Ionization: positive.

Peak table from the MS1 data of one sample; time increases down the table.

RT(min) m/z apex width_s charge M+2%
4.85 678.093 5.1e1 4 - -
4.85 856.157 4.9e1 3 - -
4.85 815.205 4.4e1 3 - -
4.85 833.218 3.5e1 3 - -
4.85 857.146 3.2e1 3 - -
4.85 147.046 2.8e1 3 - -
4.85 817.219 2.4e1 2 - -
4.86 428.071 4.1e1 3 - -
4.86 1571.440 3.6e1 2 - -
4.86 812.676 3.2e1 3 - -
4.86 141.964 2.4e1 4 - -
4.86 798.682 1.2e1 4 - -
4.86 145.931 9.9e0 5 - -
4.87 1624.356 2.7e1 3 - -
4.87 1543.423 1.6e1 3 - -
4.88 1595.356 3.7e1 3 - -
4.89 793.201 3.6e1 5 - -
4.89 798.159 3.4e1 4 - -
4.89 413.070 3.1e1 5 - -
4.89 649.094 2.4e1 3 - -
4.89 773.687 2.3e1 4 - -
4.89 624.282 1.4e1 7 - -
4.89 776.872 1.4e1 4 - -
4.89 769.201 1.0e1 3 - -
4.89 1210.249 1.0e1 3 - -
4.90 177.059 5.3e1 2 - -
4.90 625.178 5.1e1 3 1 -
4.90 596.180 1.0e1 4 - -
4.90 102.016 9.4e0 7 - -
4.90 111.990 1.6e1 5 - -
4.91 577.165 3.2e1 2 - -
4.91 641.181 1.1e1 4 - -
4.91 112.959 1.0e1 5 - -
4.92 509.132 3.0e1 4 - -
4.92 171.997 1.3e1 10 - -
4.92 578.160 1.1e1 4 - -
4.94 186.961 3.6e1 3 - -
4.94 130.010 1.5e1 7 - -
4.96 112.015 2.0e1 5 - -
4.96 817.218 1.3e1 3 - -
4.96 567.176 4.5e1 3 1 -
4.96 115.966 2.2e1 3 - -
4.96 495.142 1.7e1 3 - -
4.97 577.154 3.9e1 4 - -
4.98 595.179 3.4e1 9 - -
4.98 356.130 1.0e1 3 - -
5.00 145.933 1.4e1 4 - -
5.01 102.012 9.1e0 4 - -
5.02 671.197 4.4e1 5 - -
5.02 565.154 2.5e1 5 - -
5.03 594.286 2.4e1 3 - -
5.03 189.099 2.4e1 3 - -
5.04 534.214 9.1e0 3 - -
5.05 186.959 3.3e1 11 - -
5.05 145.937 1.5e1 4 - -
5.05 112.957 1.0e1 4 - -
5.07 611.187 4.8e1 3 - -
5.07 655.199 1.1e1 4 - -
5.08 130.013 1.4e1 7 - -
5.09 145.932 1.5e1 4 - -
5.09 102.019 1.2e1 6 - -
5.10 579.164 2.3e1 3 - -
5.10 169.978 1.2e1 10 - -
5.12 351.083 1.5e1 5 - -
5.13 552.260 2.3e1 4 - -
5.14 318.040 2.2e1 4 - -
5.14 550.239 1.3e1 4 - -
5.14 130.008 9.1e0 6 - -
5.18 639.193 5.4e1 3 - -
5.18 799.174 2.3e1 4 - -
5.18 655.185 2.3e1 4 - -
5.18 145.932 1.3e1 3 - -
5.19 159.968 1.3e1 8 - -
5.20 625.186 1.2e1 6 - -
5.21 434.126 4.9e1 3 - -
5.22 449.114 1.3e1 4 - -
5.22 258.887 9.5e0 5 - -
5.24 550.247 2.6e1 8 - -
5.24 105.036 2.2e1 3 - -
5.24 102.014 1.3e1 10 - -
5.25 115.969 1.4e1 4 - -
5.26 163.044 1.0e1 4 - -
5.27 186.962 3.5e1 9 - -
5.27 892.189 2.9e1 2 - -
5.27 522.246 2.1e1 6 - -
5.27 149.030 1.6e1 4 - -
5.27 171.995 1.2e1 5 - -
5.28 634.082 1.0e1 3 - -
5.29 525.122 3.1e1 5 - -
5.29 1530.304 4.3e1 3 - -
5.29 1038.672 1.9e1 4 - -
5.29 492.590 1.4e1 3 - -
5.29 1018.251 1.2e1 3 - -
5.29 100.510 9.1e0 4 - -
5.30 522.259 1.8e1 5 - -
5.30 112.963 1.5e1 6 - -
5.30 983.282 1.2e1 4 - -
5.30 111.521 9.9e0 5 - -
5.31 526.128 1.7e1 3 - -
5.31 1011.190 1.2e1 2 - -
5.32 301.070 3.4e1 2 - -
5.32 957.272 2.4e1 3 - -
5.33 507.110 2.3e1 4 - -
5.33 102.019 1.0e1 5 - -
5.35 158.003 2.3e1 8 - -
5.35 877.205 1.1e1 4 - -
5.38 111.985 2.8e1 6 - -
5.38 114.974 1.1e1 6 - -
5.39 143.964 9.7e0 8 - -
5.40 100.508 1.3e1 12 - -
5.40 102.014 1.1e1 3 - -
5.40 112.956 9.1e0 4 - -
5.41 186.961 4.6e1 28 - -
5.41 835.271 2.7e1 3 - -
5.43 112.018 2.5e1 16 - -
5.43 156.973 1.2e1 7 - -
5.45 684.197 1.9e1 3 - -
5.45 139.984 1.1e1 6 - -
5.45 492.125 1.7e1 2 - -
5.45 130.012 1.6e1 10 - -
5.47 719.227 4.1e1 4 - -
5.47 112.965 1.2e1 4 - -
5.50 158.007 2.6e1 17 - -
5.51 745.202 3.8e1 4 - -
5.51 833.266 2.6e1 4 - -
5.51 102.011 1.1e1 7 - -
5.51 149.953 9.1e0 3 - -
5.53 754.264 2.7e1 3 - -
5.53 112.959 1.3e1 12 - -
5.54 671.188 2.8e1 3 - -
5.55 182.984 1.0e1 3 - -
5.56 715.192 3.7e1 4 - -
5.56 143.961 1.0e1 6 - -
5.56 171.998 1.2e1 11 - -
5.56 139.024 9.1e0 6 - -
5.59 159.967 1.2e1 10 - -
5.60 102.014 1.3e1 4 - -
5.61 258.888 9.1e0 5 - -
5.63 112.016 2.0e1 10 - -
5.63 111.980 1.7e1 3 - -
5.63 130.008 1.5e1 7 - -
5.64 102.018 1.2e1 3 - -
5.67 319.090 2.3e1 5 - -
5.67 143.965 1.1e1 4 - -
5.69 567.169 3.3e1 4 - -
5.69 139.984 1.4e1 4 - -
5.70 741.205 3.1e1 3 - -
5.71 110.019 2.1e1 12 - -
5.71 115.967 1.9e1 16 - -
5.72 169.975 1.2e1 4 - -
5.74 100.510 1.0e1 9 - -
5.76 186.958 3.8e1 5 - -
5.77 549.123 1.0e1 4 - -
5.78 115.964 1.4e1 4 - -
5.78 102.012 1.0e1 3 - -
5.78 143.964 1.1e1 6 - -
5.79 159.971 1.1e1 6 - -
5.81 579.145 3.6e1 4 1 -
5.81 115.968 1.6e1 4 - -
5.82 186.962 4.3e1 5 - -
5.83 112.963 1.2e1 6 - -
5.84 112.017 2.3e1 16 - -
5.85 141.962 3.9e1 48 - -
5.85 165.032 9.1e0 4 - -
5.89 171.157 1.2e1 3 - -
5.89 149.955 9.1e0 4 - -
5.91 100.512 1.4e1 5 - -
5.92 139.988 1.7e1 6 - -
5.92 154.992 1.5e1 2 - -
5.94 159.967 1.3e1 9 - -
5.95 102.015 1.4e1 10 - -
5.97 186.958 3.9e1 12 - -
5.97 745.210 2.0e1 5 - -
5.98 687.194 2.9e1 3 - -
6.00 154.999 1.1e1 5 - -
6.00 111.520 9.1e0 6 - -
6.01 145.932 1.6e1 3 - -
6.02 158.006 2.8e1 37 - -
6.04 241.889 9.1e0 12 - -
6.05 631.171 2.4e1 4 - -
6.05 115.966 1.8e1 18 - -
6.05 112.961 1.6e1 9 - -
6.05 775.202 4.1e1 3 - -
6.05 154.993 1.6e1 4 - -
6.05 156.973 1.6e1 10 - -
6.05 149.955 1.0e1 7 - -
6.06 169.981 1.5e1 6 - -
6.06 145.931 1.2e1 3 - -
6.07 111.982 2.1e1 6 - -
6.10 527.146 2.1e1 3 - -
6.10 1461.442 2.0e1 4 - -
6.10 331.083 2.0e1 4 - -
6.11 111.988 1.9e1 6 - -
6.12 629.129 3.1e1 3 - -
6.12 139.989 1.1e1 7 - -
6.13 149.960 9.1e0 4 - -
6.14 817.220 1.1e1 5 - -
6.15 145.935 1.3e1 6 - -
6.15 130.009 1.2e1 6 - -
6.16 110.019 2.2e1 21 - -
6.16 169.977 1.7e1 4 - -
6.17 154.993 1.7e1 7 - -
6.21 112.961 1.8e1 6 - -
6.21 139.992 1.2e1 6 - -
6.22 100.508 1.5e1 15 - -
6.22 143.963 9.1e0 7 - -
6.22 342.313 5.0e1 4 - -
6.22 149.955 1.0e1 4 - -
6.24 169.982 1.5e1 9 - -
6.26 316.154 1.1e1 4 - -
6.29 689.210 3.8e1 3 - -
6.31 430.130 2.9e1 3 - -
6.33 182.997 9.1e0 4 - -
6.33 158.006 2.5e1 5 - -
6.34 169.978 1.5e1 5 - -
6.35 100.509 1.1e1 9 - -
6.38 111.985 2.4e1 24 - -
6.38 154.994 1.5e1 7 - -
6.40 112.959 1.4e1 5 - -
6.41 156.966 1.3e1 10 - -
6.42 111.522 1.1e1 9 - -
6.44 115.967 1.9e1 14 - -
6.44 184.993 1.1e1 5 - -
6.45 169.983 1.5e1 5 - -
6.48 130.011 1.9e1 9 - -
6.48 182.989 1.4e1 3 - -
6.48 143.962 1.4e1 4 - -
6.49 405.119 2.2e1 3 - -
6.49 100.510 1.9e1 5 - -
6.49 171.999 1.8e1 7 - -
6.50 186.960 5.0e1 30 - -
6.51 112.017 3.5e1 16 - -
6.52 139.991 1.3e1 11 - -
6.53 258.891 9.8e0 7 - -
6.54 102.020 1.3e1 4 - -
6.55 102.015 1.5e1 5 - -
6.58 169.981 1.6e1 4 - -
6.58 111.520 1.4e1 2 - -
6.58 112.961 1.3e1 6 - -
6.58 156.968 1.1e1 5 - -
6.60 171.997 1.5e1 6 - -
6.60 145.933 1.5e1 24 - -
6.61 100.510 1.8e1 22 - -
6.62 143.961 1.3e1 4 - -
6.63 112.017 2.9e1 6 - -
6.65 115.966 1.7e1 5 - -
6.65 154.995 1.5e1 6 - -
6.67 159.971 1.4e1 12 - -
6.67 156.972 1.1e1 5 - -
6.67 143.045 9.1e0 9 - -
6.68 141.961 3.1e1 7 - -
6.68 111.521 1.1e1 3 - -
6.69 141.965 3.9e1 21 - -
6.71 139.984 1.4e1 3 - -
6.71 112.960 1.0e1 5 - -
6.74 186.961 4.8e1 14 - -
6.74 110.020 2.6e1 23 - -
6.75 102.015 1.6e1 12 - -
6.75 112.518 9.1e0 11 - -
6.77 100.508 1.3e1 8 - -
6.81 186.964 3.8e1 2 - -
6.81 139.990 1.6e1 11 - -
6.82 115.969 1.9e1 10 - -
6.82 112.957 2.0e1 6 - -
6.84 186.959 4.9e1 11 - -
6.85 159.967 1.6e1 6 - -
6.86 114.975 1.4e1 6 - -
6.86 113.016 1.1e1 4 - -
6.88 111.988 2.3e1 8 - -
6.88 111.522 1.1e1 9 - -
6.88 158.006 3.2e1 6 - -
6.90 156.979 1.4e1 4 - -
6.90 117.938 1.1e1 5 - -
6.92 112.962 2.0e1 8 - -
6.92 154.994 1.7e1 5 - -
6.93 117.965 1.2e1 4 - -
6.93 159.971 1.6e1 8 - -
6.93 410.202 9.1e0 3 - -
6.94 114.970 1.3e1 7 - -
6.95 171.996 1.1e1 11 - -
6.96 156.970 1.4e1 7 - -
6.98 182.984 1.4e1 2 - -
6.99 599.311 2.6e1 3 - -
6.99 169.980 1.7e1 10 - -
7.00 158.008 2.3e1 8 - -
7.00 112.958 1.7e1 5 - -
7.00 557.174 1.7e1 3 - -
7.00 171.996 1.1e1 11 - -
7.02 115.968 2.0e1 19 - -
7.03 498.147 3.7e1 4 - -
7.04 141.963 4.2e1 18 - -
7.06 186.958 5.1e1 16 - -
7.08 714.057 2.1e1 4 - -
7.08 145.933 2.0e1 5 - -
7.09 330.079 1.6e1 2 - -
7.09 111.522 1.3e1 7 - -
7.09 258.892 1.2e1 3 - -
7.09 114.968 9.1e0 4 - -
7.10 241.890 1.3e1 5 - -
7.12 112.962 1.7e1 7 - -
7.15 362.132 1.3e1 3 - -
7.15 265.223 1.2e1 3 - -
7.16 360.275 4.4e1 3 - -
7.16 159.121 4.2e1 2 - -
7.16 505.355 4.1e1 2 - -
7.16 121.101 1.1e1 2 - -
7.17 213.153 3.9e1 3 - -
7.17 307.093 3.9e1 3 1 -
7.17 177.132 3.1e1 3 - -
7.17 235.176 2.3e1 4 - -
7.18 163.038 1.2e1 5 - -
7.19 171.996 1.7e1 3 - -
7.19 111.519 9.1e0 5 - -
7.20 143.971 1.3e1 3 - -
7.20 169.981 1.4e1 3 - -
7.22 111.985 2.6e1 15 - -
7.24 141.965 4.4e1 7 - -
7.24 149.958 1.2e1 3 - -
7.25 110.019 2.4e1 5 - -
7.26 130.010 1.4e1 5 - -
7.26 156.968 1.6e1 6 - -
7.26 143.041 9.1e0 4 - -
7.26 111.526 9.1e0 5 - -
7.27 186.961 5.2e1 11 - -
7.27 113.014 9.1e0 6 - -
7.30 529.173 2.1e1 3 - -
7.31 331.084 1.3e1 5 - -
7.31 158.004 2.7e1 9 - -
7.31 110.022 2.1e1 6 - -
7.32 139.991 1.7e1 5 - -
7.35 154.994 1.7e1 10 - -
7.37 226.180 2.6e1 4 - -
7.39 143.968 9.1e0 6 - -
7.40 100.510 2.0e1 17 - -
7.40 130.011 1.9e1 12 - -
7.40 111.521 1.2e1 8 - -
7.41 473.142 2.3e1 3 - -
7.41 401.183 1.5e1 4 - -
7.42 127.039 1.2e1 2 - -
7.42 171.999 1.0e1 3 - -
7.42 145.935 1.4e1 5 - -
7.44 186.961 5.4e1 24 - -
7.45 141.964 3.8e1 3 - -
7.45 126.963 9.1e0 3 - -
7.46 169.984 1.6e1 13 - -
7.50 111.988 2.6e1 6 - -
7.51 123.119 1.0e1 4 - -
7.52 283.064 3.1e1 3 - -
7.52 183.141 1.6e1 4 - -
7.53 285.069 2.9e1 4 - -
7.53 139.992 1.6e1 7 - -
7.53 241.894 1.2e1 6 - -
7.54 115.967 2.1e1 13 - -
7.54 158.006 1.9e1 4 - -
7.57 169.981 1.9e1 12 - -
7.59 362.292 4.1e1 3 - -
7.59 712.404 2.5e1 3 - -
7.59 154.987 1.9e1 5 - -
7.59 179.142 1.5e1 3 - -
7.59 407.189 9.1e0 4 - -
7.59 213.153 5.3e1 3 - -
7.59 159.120 4.9e1 3 - -
7.59 507.374 4.1e1 2 - -
7.59 389.173 2.9e1 4 - -
7.59 720.420 2.4e1 2 - -
7.59 135.118 2.3e1 3 - -
7.59 686.455 1.9e1 3 - -
7.59 125.097 1.0e1 3 - -
7.60 388.185 1.5e1 4 - -
7.61 100.513 1.1e1 5 - -
7.63 147.122 2.6e1 5 - -
7.64 186.962 4.3e1 4 - -
7.64 115.970 1.6e1 3 - -
7.64 241.887 1.5e1 5 - -
7.64 139.974 1.3e1 4 - -
7.64 114.968 1.0e1 4 - -
7.65 100.508 2.2e1 3 - -
7.66 126.963 1.1e1 6 - -
7.68 130.012 2.1e1 6 - -
7.69 171.997 1.1e1 2 - -
7.70 271.090 4.8e1 4 - -
7.70 119.087 3.2e1 3 - -
7.70 133.105 1.8e1 4 - -
7.70 139.989 1.3e1 6 - -
7.70 309.099 1.9e1 4 - -
7.70 121.102 1.7e1 3 - -
7.70 452.224 1.1e1 3 - -
7.72 184.988 1.4e1 6 - -
7.75 112.017 4.2e1 15 - -
7.75 111.520 1.6e1 5 - -
7.75 141.962 3.7e1 18 - -
7.75 172.000 1.5e1 3 - -
7.76 158.008 2.6e1 13 - -
7.77 145.936 1.6e1 10 - -
7.78 139.991 1.6e1 11 - -
7.81 112.016 3.9e1 6 - -
7.81 236.939 9.7e0 4 - -
7.82 143.968 1.4e1 4 - -
7.83 154.991 1.7e1 5 - -
7.83 258.895 9.8e0 7 - -
